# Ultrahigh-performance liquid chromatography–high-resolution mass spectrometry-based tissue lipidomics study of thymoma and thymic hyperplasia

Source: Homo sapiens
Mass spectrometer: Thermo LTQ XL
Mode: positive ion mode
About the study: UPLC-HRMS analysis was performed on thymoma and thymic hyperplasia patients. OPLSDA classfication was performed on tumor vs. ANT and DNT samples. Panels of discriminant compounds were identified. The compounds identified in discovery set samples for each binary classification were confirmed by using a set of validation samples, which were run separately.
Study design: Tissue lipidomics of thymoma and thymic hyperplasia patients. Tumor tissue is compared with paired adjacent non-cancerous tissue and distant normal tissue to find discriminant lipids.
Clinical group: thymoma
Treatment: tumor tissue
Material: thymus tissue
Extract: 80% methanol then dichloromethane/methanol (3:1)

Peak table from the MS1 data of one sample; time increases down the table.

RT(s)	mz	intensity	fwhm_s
403	196.815	2.6e4	10
403	704.377	1.1e4	7
403	705.397	8.8e3	15
404	198.704	1.8e4	17
404	536.502	1.7e4	10
405	862.621	8.1e4	9
405	703.746	2.7e4	17
405	184.073	1.6e4	18
405	732.610	1.1e4	21
405	185.492	9.4e3	8
405	704.232	9.1e3	18
405	1106.329	8.2e3	5
405	749.528	7.6e3	25
405	165.017	6.9e3	4
405	704.889	5.7e3	9
405	717.055	5.5e3	5
406	755.050	2.7e4	7
406	721.582	2.2e4	7
406	705.551	1.5e4	6
406	782.204	1.0e4	13
406	185.512	9.3e3	9
406	196.894	6.9e3	15
406	736.564	6.7e3	21
406	165.128	6.3e3	5
407	732.525	2.4e4	8
407	185.376	2.0e4	9
407	1146.328	1.9e4	7
407	784.674	9.5e3	12
407	782.245	9.4e3	12
407	782.925	8.3e3	8
407	241.424	7.0e3	13
407	196.734	5.7e3	16
408	782.507	6.7e4	14
408	782.421	3.4e4	12
408	732.588	2.6e4	7
408	283.741	2.5e4	28
408	748.525	1.8e4	14
408	783.712	1.7e4	9
408	782.267	1.2e4	5
408	782.845	1.1e4	14
408	782.909	1.1e4	10
408	782.886	1.0e4	13
408	784.885	1.0e4	10
408	812.539	9.9e3	37
408	782.862	9.2e3	11
408	781.572	9.1e3	12
408	730.609	7.8e3	8
408	782.062	5.8e3	8
408	782.021	5.7e3	7
409	791.537	4.8e4	13
409	804.547	4.8e4	15
409	198.706	1.8e4	11
409	195.770	1.8e4	11
409	782.290	1.4e4	9
409	820.520	1.3e4	11
409	782.235	1.3e4	10
409	782.318	1.2e4	14
409	786.594	1.1e4	6
409	783.778	9.2e3	7
409	782.148	8.9e3	7
409	783.752	8.7e3	11
409	782.968	7.9e3	12
409	782.031	5.6e3	6
410	195.645	4.0e4	14
410	783.678	2.2e4	11
410	755.552	2.1e4	11
410	783.455	2.1e4	13
410	198.709	1.8e4	5
410	195.895	1.8e4	15
410	783.705	1.6e4	11
410	818.601	1.6e4	12
410	1145.828	1.4e4	8
410	782.276	1.4e4	12
410	782.214	1.3e4	10
410	782.191	1.3e4	8
410	782.856	1.3e4	9
410	782.252	1.2e4	10
410	782.896	1.2e4	11
410	173.795	9.9e3	8
410	722.586	8.2e3	7
410	198.712	7.6e3	21
410	782.129	7.4e3	8
410	783.128	6.9e3	11
410	782.107	6.6e3	5
410	784.601	3.2e4	11
410	782.370	2.2e4	8
410	782.309	1.2e4	11
410	782.298	1.2e4	13
410	173.906	1.0e4	8
410	784.800	9.9e3	10
410	782.990	9.1e3	9
410	722.509	9.0e3	13
410	618.057	8.8e3	12
410	817.545	8.6e3	8
410	776.253	6.8e3	11
411	782.490	5.2e4	13
411	782.657	5.1e4	10
411	782.463	4.1e4	12
411	782.718	3.0e4	8
411	783.661	2.5e4	12
411	782.330	1.7e4	13
411	782.825	1.6e4	11
411	783.736	1.5e4	10
411	783.805	1.3e4	8
411	792.570	1.2e4	20
411	782.935	1.2e4	8
411	782.261	1.2e4	13
411	785.118	1.2e4	11
411	792.540	1.1e4	15
411	783.417	1.0e4	8
411	782.227	9.9e3	12
411	794.058	8.4e3	9
411	783.889	7.6e3	8
411	768.560	5.8e3	5
412	703.547	5.4e4	6
412	782.482	4.2e4	12
412	783.425	1.6e4	10
412	742.573	1.2e4	13
412	899.537	1.0e4	14
412	784.332	7.5e3	5
412	251.143	7.4e3	7
412	788.966	6.6e3	14
412	766.541	6.2e3	11
412	781.998	5.9e3	9
412	821.523	5.9e3	14
413	808.653	1.8e4	16
413	782.160	7.3e3	9
413	785.436	6.1e3	10
413	768.590	5.5e3	15
414	884.612	9.3e3	9
414	198.857	9.0e3	10
414	1159.843	8.2e3	9
414	793.572	8.0e3	22
414	256.175	7.2e3	11
414	202.399	7.2e3	11
414	732.477	6.9e3	5
414	807.067	6.0e3	14
415	783.608	6.4e4	6
415	783.522	3.7e4	5
415	809.613	3.6e4	13
415	732.521	3.4e4	9
415	732.578	3.2e4	24
415	196.811	2.6e4	10
415	898.534	2.4e4	14
415	870.538	8.5e3	12
415	822.596	6.7e3	14
415	1196.841	6.4e3	6
415	821.584	5.9e3	11
416	732.586	3.2e4	10
416	782.465	1.9e4	4
416	202.148	1.4e4	14
416	755.576	1.0e4	12
416	794.788	7.8e3	11
416	705.597	7.1e3	9
416	196.892	6.3e3	14
416	925.555	5.9e3	11
416	848.517	5.9e3	14
416	172.133	5.4e3	11
417	808.662	2.4e4	9
417	830.563	1.7e4	12
417	732.497	1.3e4	14
417	732.617	1.2e4	10
417	782.765	1.0e4	5
417	808.450	8.4e3	7
417	704.552	7.4e3	9
418	904.586	2.9e4	10
418	808.634	2.7e4	7
418	732.526	2.5e4	10
418	732.601	1.4e4	17
418	186.043	8.2e3	13
419	754.573	2.6e4	9
419	113.107	2.5e4	16
419	808.721	8.6e3	9
419	808.734	8.0e3	9
419	183.140	7.7e3	27
419	265.007	5.5e3	10
419	385.349	5.3e3	8
420	928.587	8.6e4	8
420	661.525	2.9e4	11
420	103.111	2.7e4	10
420	755.606	1.4e4	12
420	754.535	1.2e4	10
420	831.566	9.0e3	15
420	708.509	8.5e3	8
420	924.549	7.4e3	13
420	885.617	6.5e3	6
420	167.012	5.5e3	7
420	302.304	5.3e3	15
421	174.160	2.9e4	10
421	538.517	2.3e4	7
421	429.404	1.5e4	10
421	780.587	1.4e4	12
421	330.336	8.5e3	8
421	888.593	6.5e3	27
421	114.090	5.3e3	12
421	145.169	2.2e4	16
421	436.340	1.0e4	10
421	808.535	9.6e3	5
422	196.813	1.8e4	14
422	733.526	9.2e3	7
422	930.606	6.3e3	6
424	816.550	7.5e3	9
425	758.434	2.3e4	6
425	781.618	1.3e4	10
425	942.523	6.3e3	9
426	758.457	5.5e4	15
426	793.551	9.0e3	7
426	760.356	7.2e3	5
426	876.540	6.7e3	15
426	126.054	5.9e3	19
427	758.499	7.9e4	11
427	759.634	4.1e4	5
427	758.445	3.5e4	16
427	758.276	1.8e4	9
427	198.703	1.6e4	9
427	758.258	1.5e4	15
427	758.285	1.3e4	17
427	759.878	1.2e4	16
427	846.539	1.1e4	13
427	759.124	1.0e4	12
427	761.206	6.2e3	6
427	1159.837	5.7e3	14
428	780.548	7.5e4	15
428	758.483	6.5e4	15
428	758.664	6.1e4	14
428	759.651	3.5e4	16
428	1172.826	2.7e4	11
428	760.540	2.5e4	12
428	758.868	2.2e4	7
428	758.299	2.1e4	8
428	794.049	1.6e4	10
428	759.871	1.4e4	10
428	758.922	1.4e4	10
428	759.836	1.3e4	7
428	758.891	1.3e4	8
428	816.585	1.1e4	14
428	759.169	9.6e3	10
428	759.024	9.6e3	9
428	761.254	9.4e3	13
428	761.305	8.7e3	7
428	198.711	7.8e3	5
428	168.684	7.0e3	8
428	1008.516	6.9e3	12
428	1181.746	5.9e3	9
429	758.474	6.3e4	13
429	758.436	5.7e4	7
429	758.683	4.8e4	12
429	758.693	3.6e4	15
429	758.376	3.5e4	9
429	759.682	2.4e4	14
429	758.267	2.3e4	8
429	189.895	2.0e4	16
429	758.312	2.0e4	15
429	875.537	2.0e4	16
429	758.853	1.7e4	15
429	758.913	1.7e4	13
429	760.999	1.6e4	12
429	769.556	1.6e4	12
429	759.707	1.6e4	8
429	1173.330	1.5e4	8
429	758.242	1.4e4	8
429	758.217	1.4e4	12
429	1158.330	1.2e4	11
429	759.062	1.1e4	12
429	759.774	1.0e4	14
429	759.979	1.0e4	11
429	759.887	9.6e3	10
429	797.527	9.2e3	6
429	752.892	8.6e3	11
429	764.673	7.4e3	15
429	761.390	5.7e3	11
429	524.643	5.5e3	15
430	168.573	3.6e4	7
430	196.814	3.3e4	8
430	189.770	2.6e4	12
430	761.594	2.5e4	15
430	758.208	1.8e4	10
430	758.779	1.6e4	13
430	758.938	1.5e4	9
430	758.985	1.4e4	13
430	758.237	1.3e4	11
430	758.958	1.3e4	14
430	759.033	1.2e4	10
430	759.147	1.1e4	11
430	758.023	1.0e4	11
430	758.970	1.0e4	15
430	760.735	9.9e3	11
430	758.165	9.6e3	10
430	758.056	9.5e3	8
430	759.800	8.3e3	12
430	1148.844	8.0e3	7
430	759.903	7.9e3	6
430	794.550	7.0e3	11
430	760.865	6.4e3	7
430	1142.259	6.3e3	16
430	267.982	5.4e3	26
431	759.509	5.6e4	10
431	189.645	4.9e4	15
431	168.462	4.4e4	6
431	759.463	2.2e4	11
431	1172.342	2.1e4	9
431	273.493	2.0e4	14
431	758.930	1.9e4	9
431	758.337	1.9e4	14
431	758.369	1.8e4	15
431	758.321	1.8e4	17
431	758.901	1.6e4	8
431	759.758	1.5e4	9
431	758.083	1.4e4	5
431	429.229	1.3e4	9
431	758.119	1.2e4	11
431	758.978	1.1e4	13
431	759.846	1.1e4	10
431	759.815	1.0e4	12
431	759.206	9.7e3	8
431	965.760	9.1e3	6
431	763.581	9.0e3	12
431	760.810	8.9e3	10
431	241.442	8.6e3	9
431	190.769	5.6e3	14
432	1172.325	1.6e4	7
432	758.949	1.3e4	14
432	757.571	1.3e4	13
432	837.606	1.3e4	13
432	758.181	1.2e4	15
432	1173.830	9.6e3	6
432	752.540	9.1e3	15
432	761.061	6.4e3	14
432	758.717	4.2e4	15
432	758.416	3.4e4	13
432	758.330	2.2e4	13
432	759.720	2.1e4	14
432	758.305	1.9e4	11
432	821.584	1.7e4	11
432	759.740	1.6e4	9
432	793.547	1.5e4	11
432	758.192	1.4e4	8
432	759.070	1.1e4	7
432	759.186	1.0e4	13
432	759.236	1.0e4	10
432	759.825	8.5e3	12
432	838.562	7.7e3	20
432	196.734	6.4e3	10
433	758.486	4.4e4	6
433	874.534	3.2e4	16
433	759.665	2.7e4	6
433	758.399	2.7e4	13
433	198.705	2.2e4	8
433	758.353	1.9e4	15
433	758.250	1.7e4	12
433	796.520	1.6e4	12
433	794.807	1.5e4	16
433	759.807	1.5e4	12
433	758.999	1.2e4	9
433	761.003	1.1e4	5
433	759.159	1.1e4	5
433	759.856	1.0e4	12
433	760.700	9.4e3	13
433	1185.835	8.6e3	8
433	847.543	7.4e3	17
433	761.048	7.3e3	5
433	760.040	6.8e3	7
433	196.891	5.7e3	8
434	788.592	1.7e4	14
434	682.556	1.6e4	10
434	198.707	1.4e4	10
434	618.087	1.1e4	6
434	198.709	8.7e3	9
435	784.615	6.5e4	12
435	784.556	6.1e4	13
435	784.546	4.8e4	12
435	196.811	3.0e4	8
435	820.581	2.8e4	12
435	784.695	1.1e4	4
435	192.855	1.0e4	13
435	196.731	7.2e3	8
435	783.068	6.5e3	13
436	717.589	5.5e4	14
436	742.574	1.1e4	12
436	1185.336	8.5e3	8
436	196.399	7.8e3	13
436	722.554	7.6e3	14
437	736.584	3.1e4	13
437	900.550	9.9e3	11
437	719.595	6.7e3	7
437	196.893	5.6e3	12
438	196.148	1.5e4	15
438	785.529	1.2e4	10
438	828.555	9.3e3	10
438	784.373	7.3e3	5
439	784.446	8.1e3	7
439	785.689	7.6e3	8
440	745.629	2.3e4	17
440	784.687	1.3e4	12
440	784.487	1.3e4	12
441	759.546	4.3e4	4
441	806.564	3.0e4	14
441	786.562	8.7e3	13
441	792.561	8.5e3	6
441	690.506	7.2e3	13
